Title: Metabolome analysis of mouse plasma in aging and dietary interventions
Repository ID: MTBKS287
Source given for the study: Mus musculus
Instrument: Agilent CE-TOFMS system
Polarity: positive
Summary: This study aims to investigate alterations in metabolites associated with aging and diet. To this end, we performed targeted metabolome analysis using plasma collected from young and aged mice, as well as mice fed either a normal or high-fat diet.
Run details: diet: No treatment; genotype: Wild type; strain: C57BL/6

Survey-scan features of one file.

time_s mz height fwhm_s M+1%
1168 203.078 2.9e3 114 -
1168 101.009 2.7e3 25 -
1170 162.990 4.5e3 7 -
1170 164.985 2.3e3 14 -
1171 67.025 3.1e3 5 -
1171 385.298 2.4e3 23 -
1172 311.260 4.1e3 13 -
1172 165.014 3.0e3 14 -
1172 67.163 3.8e3 8 -
1173 93.019 7.0e3 1625 -
1174 66.422 5.9e3 7 -
1174 64.951 2.3e3 8 -
1175 83.149 2.8e3 9 -
1175 67.408 2.3e3 5 -
1176 66.874 3.5e3 5 -
1176 67.380 2.5e3 7 -
1177 66.427 5.8e3 6 -
1177 64.923 2.3e3 7 -
1179 66.296 6.7e3 3 -
1180 68.017 3.5e3 5 -
1180 135.024 3.3e3 5 -
1181 67.002 3.1e3 7 -
1182 67.025 3.1e3 9 -
1182 135.028 3.3e3 9 -
1183 64.018 2.8e3 13 -
1184 66.587 4.4e3 5 -
1184 165.008 2.7e3 3 -
1185 311.254 4.7e3 29 -
1186 68.020 4.3e3 49 -
1187 69.000 4.8e3 7 -
1188 67.219 2.8e3 7 -
1189 487.365 2.9e3 8 -
1190 107.072 3.4e3 28 -
1190 68.067 2.7e3 9 -
1191 51.106 2.3e3 25 -
1192 67.342 2.5e3 7 -
1193 65.818 1.2e4 5 -
1194 66.160 1.3e4 21 -
1194 297.245 2.6e3 23 -
1195 66.324 6.5e3 19 -
